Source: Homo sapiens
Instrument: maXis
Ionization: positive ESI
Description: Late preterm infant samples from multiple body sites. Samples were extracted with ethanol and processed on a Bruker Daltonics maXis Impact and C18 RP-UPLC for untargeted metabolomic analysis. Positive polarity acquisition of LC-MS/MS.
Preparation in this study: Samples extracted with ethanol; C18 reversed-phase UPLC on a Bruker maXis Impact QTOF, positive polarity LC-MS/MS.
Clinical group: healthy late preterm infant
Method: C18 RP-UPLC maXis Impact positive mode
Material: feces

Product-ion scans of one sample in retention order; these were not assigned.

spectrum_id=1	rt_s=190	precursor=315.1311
77.0411 | 1
95.0511 | 1
105.0359 | 37
106.0405 | 3
149.0636 | 100
150.0669 | 10
151.0435 | 5
181.0552 | 1

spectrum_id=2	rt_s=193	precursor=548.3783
89.0620 | 13
133.0899 | 20
177.1165 | 10
181.0541 | 22
233.0838 | 11
267.1643 | 7
307.1592 | 22
323.1543 | 10
337.1136 | 100
338.1171 | 18

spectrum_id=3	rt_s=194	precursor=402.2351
86.0986 | 12
88.0424 | 2
98.0983 | 3
100.1144 | 2
128.1102 | 51
129.1135 | 5
144.1059 | 100
145.1096 | 9
241.1973 | 5
257.1927 | 5

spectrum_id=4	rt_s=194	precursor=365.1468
86.1008 | 5
120.0830 | 9
166.0864 | 8
167.0746 | 100
168.0799 | 5
173.1325 | 5
185.0520 | 5
197.0166 | 5
207.1189 | 6
365.1499 | 37

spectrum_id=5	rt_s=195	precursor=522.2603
134.0747 | 91
156.0847 | 43
174.0973 | 14
181.0549 | 13
245.1095 | 13
293.1691 | 100
294.1709 | 16
335.1826 | 19
362.1935 | 50
363.1952 | 15

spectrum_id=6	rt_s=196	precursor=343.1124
97.0313 | 3
105.0363 | 11
140.0506 | 13
153.0583 | 8
155.0753 | 4
163.0801 | 12
171.0705 | 5
181.0548 | 100
182.0578 | 9
199.0657 | 3

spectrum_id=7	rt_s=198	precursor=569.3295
213.1293 | 13
214.1326 | 1
217.1067 | 1
245.1038 | 2
249.1199 | 8
307.1607 | 1
323.2044 | 1
338.1823 | 3
451.2667 | 1
569.3302 | 100

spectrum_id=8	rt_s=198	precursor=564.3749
89.0621 | 69
133.0899 | 100
177.1177 | 48
249.1192 | 31
307.1597 | 16
319.1155 | 13
337.1173 | 21
338.1806 | 47
451.2681 | 18
547.3473 | 19

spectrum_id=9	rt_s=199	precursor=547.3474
89.0620 | 67
133.0898 | 63
177.1169 | 19
181.0551 | 19
267.1635 | 25
285.1397 | 51
307.1617 | 25
319.1162 | 35
337.1154 | 100
338.1165 | 23

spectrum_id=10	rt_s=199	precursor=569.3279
116.0738 | 10
213.1298 | 100
214.1334 | 9
245.1031 | 19
249.1196 | 23
267.1647 | 9
323.2063 | 24
338.1804 | 11
371.2266 | 8
569.3299 | 96

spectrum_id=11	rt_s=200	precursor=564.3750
133.0890 | 54
249.1193 | 100
267.1652 | 77
301.1400 | 43
319.1133 | 32
321.1425 | 31
323.2056 | 60
337.1146 | 50
338.1803 | 93
451.2674 | 52

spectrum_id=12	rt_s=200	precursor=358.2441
86.0980 | 13
105.0364 | 23
128.1104 | 100
129.1090 | 7
163.0798 | 22
180.1069 | 53
181.1109 | 8
182.0862 | 8
198.1195 | 11
241.1990 | 10
